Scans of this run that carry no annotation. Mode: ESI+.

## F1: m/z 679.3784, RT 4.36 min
> 50 % | 74.0970	132.0552
20–50 % | 183.1623
5–20 % | 96.0790	134.0524	185.1590	205.1441	241.1215	243.1179	350.1865	352.1834
≤ 5 % | 147.1855	207.1416

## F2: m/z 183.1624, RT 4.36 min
> 50 % | 74.0971
20–50 % | 113.9640	131.9744
5–20 % | 56.9429	57.0706	72.9378	90.9482	141.9586	159.9692
≤ 5 % | 70.0658	86.0968	97.9691	127.1233	138.1276	148.9771	154.9908	155.1181	155.9748

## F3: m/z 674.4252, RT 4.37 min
> 50 % | 74.0970	183.1624
5–20 % | 59.0498	147.1855	185.1595
≤ 5 % | 57.0343	101.0602	117.0912	139.9631	260.0937	292.2288	518.6505

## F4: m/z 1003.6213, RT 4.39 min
> 50 % | 74.0971	183.1625
20–50 % | 185.1598	401.2947	403.2916
5–20 % | 147.1858	292.2285	303.3230
≤ 5 % | 184.1670	294.2267	405.2872	420.3867	433.3661	719.3474

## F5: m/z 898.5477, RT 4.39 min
> 50 % | 74.0971	183.1625	185.1594
20–50 % | 403.2905	405.2889
5–20 % | 147.1857	184.1655	294.2267	303.3434	407.2878
≤ 5 % | 75.1003	106.8724	125.9970	186.1627	303.3079	350.1926	401.2950	425.4379

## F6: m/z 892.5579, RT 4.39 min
> 50 % | 74.0971	183.1624
20–50 % | 401.2939
5–20 % | 147.1857	185.1594	292.2268	403.2915
≤ 5 % | 294.2236

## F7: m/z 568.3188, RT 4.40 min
> 50 % | 74.0970	132.0552
5–20 % | 96.0785	183.1620	205.1441	241.1212	379.0854
≤ 5 % | 61.0562	69.0492	418.7506	566.4050

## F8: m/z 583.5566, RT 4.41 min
> 50 % | 296.2759
5–20 % | 114.0724	270.2789	583.5614
≤ 5 % | 57.0704	61.0928	69.0608	71.0861	117.1498	265.9678	295.2778	296.2378

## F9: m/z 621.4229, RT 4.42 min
> 50 % | 74.0971	183.1624
5–20 % | 147.1857	185.1593

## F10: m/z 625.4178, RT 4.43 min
> 50 % | 74.0971
20–50 % | 183.1624	185.1593
5–20 % | 147.1857
≤ 5 % | 75.1005

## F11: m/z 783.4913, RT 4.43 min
> 50 % | 74.0971	183.1624
5–20 % | 147.1850	185.1591	292.2276	401.2941	403.2913
≤ 5 % | 180.2013	294.2251	458.4741	533.1249	700.3028	780.0903

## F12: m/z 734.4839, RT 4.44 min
> 50 % | 74.0971
20–50 % | 183.1624	185.1594
5–20 % | 147.1857
≤ 5 % | 75.1003	184.1664	294.2253

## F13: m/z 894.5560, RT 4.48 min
> 50 % | 74.0971	183.1624
20–50 % | 185.1594	403.2911
5–20 % | 147.1857	292.2285	401.2939	405.2894
≤ 5 % | 184.1655	294.2258

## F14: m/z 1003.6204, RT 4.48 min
> 50 % | 74.0971	183.1624
20–50 % | 185.1592	401.2931	403.2914
5–20 % | 147.1858	292.2286	303.3382	405.2897
≤ 5 % | 70.0530	184.9981	294.2240	658.9288	854.7004

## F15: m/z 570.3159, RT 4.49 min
> 50 % | 74.0971	132.0552
20–50 % | 134.0523
5–20 % | 96.0788	183.1617	205.1434	241.1194
≤ 5 % | 50.9456	133.0564	185.1595	243.1178	280.9431

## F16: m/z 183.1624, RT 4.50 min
> 50 % | 74.0971	105.0339
20–50 % | 113.9640	131.9745
5–20 % | 56.9430	57.0706	72.9378	90.9483	141.9587	159.9694
≤ 5 % | 70.0658	138.1278	148.9770	154.9906	155.1181	155.9751

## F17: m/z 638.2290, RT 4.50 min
> 50 % | 74.0971
5–20 % | 183.1620	337.6564
≤ 5 % | 115.9449

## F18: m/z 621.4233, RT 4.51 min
> 50 % | 74.0971	183.1625
5–20 % | 147.1857	185.1594

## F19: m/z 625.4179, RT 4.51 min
> 50 % | 74.0971
20–50 % | 183.1624	185.1594
5–20 % | 147.1858
≤ 5 % | 75.1001	184.1654

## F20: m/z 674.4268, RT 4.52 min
> 50 % | 59.0499	74.0971	183.1624
5–20 % | 57.0341	117.0915	147.1857	175.1323	185.1594
≤ 5 % | 97.0649	115.0755	292.2255	303.3453	401.2935	403.2896	590.3763

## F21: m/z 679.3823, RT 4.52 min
> 50 % | 74.0971	132.0552
20–50 % | 183.1621
5–20 % | 96.0789	134.0522	185.1598	205.1443	241.1211	243.1177	350.1871	352.1844
≤ 5 % | 75.1007	147.1856	207.1413

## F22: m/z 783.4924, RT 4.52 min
> 50 % | 74.0971	183.1624
5–20 % | 147.1859	185.1589	218.1048	401.2939	403.2900
≤ 5 % | 57.0707	65.8933	140.9978	146.1056	204.8767	292.2274	294.2242	303.3259	568.8228

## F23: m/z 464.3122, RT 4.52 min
> 50 % | 74.0971
5–20 % | 57.0704	157.1485	218.7776	218.8038	232.1121	233.1617	260.1071	303.3161	303.3500	305.1291	442.4240
≤ 5 % | 210.1357	437.7355

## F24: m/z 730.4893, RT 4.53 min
> 50 % | 74.0971	183.1624
5–20 % | 147.1857	185.1595
≤ 5 % | 292.2285	401.2936	403.2917

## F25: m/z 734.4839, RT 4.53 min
> 50 % | 74.0971	183.1625
20–50 % | 185.1594
5–20 % | 147.1857
≤ 5 % | 75.1003	184.1660	294.2250	403.2904

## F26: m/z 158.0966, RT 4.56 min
> 50 % | 125.0027	158.0965
20–50 % | 97.0081	106.9923
5–20 % | 72.0815	78.9977	113.0603	148.0189
≤ 5 % | 102.0918

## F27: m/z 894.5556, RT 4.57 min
> 50 % | 74.0971	183.1624
20–50 % | 185.1593	403.2913
5–20 % | 147.1856	292.2279	294.2268	401.2936
≤ 5 % | 184.1655	405.2890

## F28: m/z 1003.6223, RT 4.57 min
> 50 % | 74.0971	183.1626
20–50 % | 185.1592	401.2933	403.2921
5–20 % | 147.1858	292.2279
≤ 5 % | 76.0086	165.8846	170.0058	184.1673	203.9082	233.1002	294.2269	371.8587	398.9725	405.2909

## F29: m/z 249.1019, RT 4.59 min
> 50 % | 189.0660	249.1025
20–50 % | 105.0339
≤ 5 % | 106.0370	118.0655	119.0685	131.0492	132.0527	147.0802	171.0635	221.1158	231.0995

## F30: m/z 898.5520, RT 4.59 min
> 50 % | 74.0971	183.1623	185.1591
20–50 % | 147.1856
5–20 % | 184.1648	294.2232	403.2917	405.2897
≤ 5 % | 73.9535	75.0999	91.1091	134.8937	167.8124	190.9830	372.0975

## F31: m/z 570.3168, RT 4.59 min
> 50 % | 74.0971	132.0553
20–50 % | 134.0523
5–20 % | 96.0791	183.1619	205.1447	241.1207
≤ 5 % | 117.0872	132.8819	147.1854	207.1401	214.8028	570.3205

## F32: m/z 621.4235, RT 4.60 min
> 50 % | 74.0971
20–50 % | 183.1624
5–20 % | 147.1857	185.1593

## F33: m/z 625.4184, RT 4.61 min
> 50 % | 74.0971
20–50 % | 183.1624	185.1594
5–20 % | 147.1858
≤ 5 % | 75.1006	184.1663	219.0301

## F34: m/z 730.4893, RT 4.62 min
> 50 % | 74.0971	183.1624
5–20 % | 147.1857	185.1594
≤ 5 % | 292.2279	403.2906

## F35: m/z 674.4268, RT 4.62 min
> 50 % | 74.0971	183.1624
5–20 % | 59.0499	147.1858	185.1592
≤ 5 % | 100.9008	117.0912	259.1217	292.2260	303.3099	303.3467	348.1925	371.2468	403.2926	514.3177

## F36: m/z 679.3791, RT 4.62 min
> 50 % | 74.0970	132.0552
20–50 % | 183.1623
5–20 % | 96.0789	134.0522	147.1856	205.1442	241.1212	243.1179	350.1872	352.1833
≤ 5 % | 75.1005	185.1591	207.1431	303.3154	303.3533	647.1255

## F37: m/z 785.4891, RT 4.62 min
> 50 % | 74.0971	183.1626
20–50 % | 185.1594
5–20 % | 147.1856	218.8402	292.2284	294.2251	401.2942	403.2921
≤ 5 % | 87.9629	118.1584	138.9808	210.0867	477.0815

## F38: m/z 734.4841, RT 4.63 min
> 50 % | 74.0971	183.1624
20–50 % | 185.1594
5–20 % | 147.1858
≤ 5 % | 75.1003	184.1664	294.2259	405.2897

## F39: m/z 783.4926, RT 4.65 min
> 50 % | 74.0970	183.1625
5–20 % | 147.1861	185.1594	292.2295	401.2937	403.2911
≤ 5 % | 78.0291	294.2247	346.3270

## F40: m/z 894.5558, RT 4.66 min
> 50 % | 74.0971	183.1624
20–50 % | 185.1593	403.2911
5–20 % | 147.1857	292.2282	294.2250	401.2938
≤ 5 % | 184.1649	405.2851

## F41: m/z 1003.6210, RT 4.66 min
> 50 % | 74.0970	183.1624
20–50 % | 185.1593	401.2946	403.2916
5–20 % | 147.1858	405.2877
≤ 5 % | 184.1667	223.9815	292.2308	294.2248	303.9399	583.2030	904.7306

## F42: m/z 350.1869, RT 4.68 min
> 50 % | 74.0971	132.0553
5–20 % | 89.0135	96.0788	307.9743	310.9543	314.3038
≤ 5 % | 114.0582

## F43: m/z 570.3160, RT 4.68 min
> 50 % | 74.0971	132.0552
20–50 % | 134.0523
5–20 % | 96.0791	183.1613	205.1445	241.1209	303.3265
≤ 5 % | 147.1855	185.1603	243.1198	246.9327	310.7444	362.6851	407.9010

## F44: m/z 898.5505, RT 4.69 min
> 50 % | 74.0971	183.1623	185.1595
20–50 % | 147.1856	403.2910	405.2918
≤ 5 % | 90.0870	109.0668	132.0562	136.8411	184.1644	294.2221	296.2255	360.7274	375.4102

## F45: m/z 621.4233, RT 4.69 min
> 50 % | 74.0971	183.1624
5–20 % | 147.1857	185.1593

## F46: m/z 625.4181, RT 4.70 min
> 50 % | 74.0971
20–50 % | 183.1625	185.1594
5–20 % | 147.1857
≤ 5 % | 184.1668	303.3232

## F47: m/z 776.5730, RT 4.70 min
> 50 % | 59.0499
5–20 % | 57.0343	74.0972	115.0763	117.0912
≤ 5 % | 99.0807	108.0662	131.9137	175.1329	224.8779	229.1111	374.3641	411.3473	743.5962

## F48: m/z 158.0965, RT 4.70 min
> 50 % | 125.0028	158.0966
20–50 % | 97.0081	106.9925
5–20 % | 72.0814	78.9978	113.0600	148.0186
≤ 5 % | 55.9351	57.0706	102.0918	130.0081	130.0657

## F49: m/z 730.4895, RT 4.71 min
> 50 % | 74.0971	183.1624
5–20 % | 147.1857	185.1594
≤ 5 % | 292.2284	294.2251	401.2941

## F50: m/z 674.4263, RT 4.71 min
> 50 % | 74.0971	183.1624
5–20 % | 147.1853	185.1592
≤ 5 % | 57.0706	292.2285	293.0330	303.3345	355.9009

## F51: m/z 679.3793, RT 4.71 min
> 50 % | 74.0971	132.0553
20–50 % | 183.1627
5–20 % | 96.0788	134.0521	147.1862	205.1448	241.1210	243.1185	350.1853	352.1857
≤ 5 % | 185.1592	186.1637	207.1417	528.5435

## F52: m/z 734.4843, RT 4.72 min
> 50 % | 74.0971	183.1624	185.1594
5–20 % | 59.0499	147.1856
≤ 5 % | 75.1005	117.0911	184.1660	294.2250	405.2883

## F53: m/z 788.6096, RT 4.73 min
> 50 % | 74.0971
20–50 % | 59.0499	132.0552
5–20 % | 57.0706	117.0909	183.1626	185.1591	219.1653	241.1202
≤ 5 % | 143.9812	205.1428	242.7436	249.0236	303.3476	350.1861	352.1845	666.9725	679.4142

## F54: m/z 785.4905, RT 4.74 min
> 50 % | 74.0971	183.1623
20–50 % | 185.1592
5–20 % | 147.1857	403.2889
≤ 5 % | 91.0779	120.0402	209.1339	292.2291	334.6527	401.2899

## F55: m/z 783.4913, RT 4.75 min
> 50 % | 74.0971	183.1623
5–20 % | 147.1856	185.1595	292.2274	401.2937	403.2894
≤ 5 % | 59.0219	68.8868	80.9485	222.8361	523.0231	581.1591	695.8004

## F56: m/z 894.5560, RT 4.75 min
> 50 % | 74.0971	183.1624
20–50 % | 185.1592	403.2910
5–20 % | 147.1857	292.2284	294.2242	401.2941	405.2897
≤ 5 % | 184.1652	303.3260

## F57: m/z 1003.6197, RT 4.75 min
> 50 % | 74.0970	183.1624
20–50 % | 185.1593	401.2936	403.2918
5–20 % | 147.1854	220.0945	292.2282	405.2876
≤ 5 % | 118.8806	294.2246	303.3298	456.9598	569.3694

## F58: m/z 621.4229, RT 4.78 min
> 50 % | 74.0970	183.1623
5–20 % | 147.1856	185.1593

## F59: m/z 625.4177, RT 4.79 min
> 50 % | 74.0971
20–50 % | 183.1623	185.1593
5–20 % | 147.1857
≤ 5 % | 59.0497	75.1002

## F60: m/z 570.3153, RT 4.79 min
> 50 % | 74.0971	132.0551
20–50 % | 134.0521
5–20 % | 96.0789	183.1617	205.1430	241.1199
≤ 5 % | 143.9536	262.8675	303.7726	454.7329

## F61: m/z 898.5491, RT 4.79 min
> 50 % | 74.0971	183.1624	185.1591
20–50 % | 403.2914	405.2891
5–20 % | 132.0543	147.1860	221.7733	294.2271	407.2831
≤ 5 % | 184.1646	186.1636	257.2034	892.3101

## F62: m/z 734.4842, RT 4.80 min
> 50 % | 74.0971	183.1625
20–50 % | 185.1594
5–20 % | 147.1858
≤ 5 % | 75.1003	184.1664	294.2251

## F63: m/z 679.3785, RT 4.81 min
> 50 % | 74.0970	132.0552
20–50 % | 183.1625
5–20 % | 96.0789	134.0524	185.1598	205.1447	241.1210	243.1176	350.1870	352.1849
≤ 5 % | 147.1858	207.1414

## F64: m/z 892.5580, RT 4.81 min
> 50 % | 74.0971	183.1624
20–50 % | 401.2941
5–20 % | 147.1857	185.1593	292.2291	403.2916
≤ 5 % | 294.2251

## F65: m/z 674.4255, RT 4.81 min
> 50 % | 74.0971	183.1624
5–20 % | 147.1854	185.1596
≤ 5 % | 59.0501	80.9481	129.9705	292.2264	567.0450

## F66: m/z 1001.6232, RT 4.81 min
> 50 % | 74.0971	183.1625
20–50 % | 401.2936
5–20 % | 147.1858	185.1596	292.2286	403.2901
≤ 5 % | 220.8964

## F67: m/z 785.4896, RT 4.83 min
> 50 % | 74.0971	183.1625
20–50 % | 185.1596
5–20 % | 147.1861	292.2276	303.3359	403.2915
≤ 5 % | 61.9283	64.0540	485.6815

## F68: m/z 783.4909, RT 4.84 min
> 50 % | 74.0971	183.1625
5–20 % | 147.1859	185.1588	221.0785	292.2275	401.2947	403.2896
≤ 5 % | 113.0796	116.9973	120.9704	294.2244	770.9811

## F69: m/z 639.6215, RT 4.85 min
> 50 % | 324.3072
20–50 % | 57.0706	71.0862	114.0724
5–20 % | 74.0971	85.1019	298.3116	639.6219
≤ 5 % | 70.0658	88.0763	113.0762	130.8289	248.8870	323.3093	324.3513	633.8314

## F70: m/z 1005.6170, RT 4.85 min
> 50 % | 74.0971	183.1624
20–50 % | 147.1855	185.1595	217.9317	403.2918
5–20 % | 292.2289	294.2239	303.3349	401.2930	405.2861
≤ 5 % | 71.0402	139.8579	356.8727	507.4348

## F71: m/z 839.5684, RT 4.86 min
> 50 % | 839.5709
5–20 % | 74.0969	183.1624	217.8613
≤ 5 % | 129.0346	217.8357	296.7553	303.3283	327.2319	741.1044	810.7163

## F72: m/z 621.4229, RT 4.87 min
> 50 % | 74.0970
20–50 % | 183.1623
5–20 % | 147.1856	185.1592

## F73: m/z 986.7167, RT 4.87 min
> 50 % | 74.0971
5–20 % | 366.3031	439.3917	573.9919	697.4847	737.9323
≤ 5 % | 175.2082

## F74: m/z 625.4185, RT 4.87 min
> 50 % | 74.0971
20–50 % | 183.1624	185.1593
5–20 % | 147.1859
≤ 5 % | 75.1006	184.1649

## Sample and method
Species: Bacillus subtilis
Study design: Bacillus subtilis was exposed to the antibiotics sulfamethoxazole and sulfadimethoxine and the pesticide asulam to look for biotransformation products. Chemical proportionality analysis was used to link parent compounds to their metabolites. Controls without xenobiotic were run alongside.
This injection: treatment: asulam
Data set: ChemProp2-Xenobiotic Metabolism
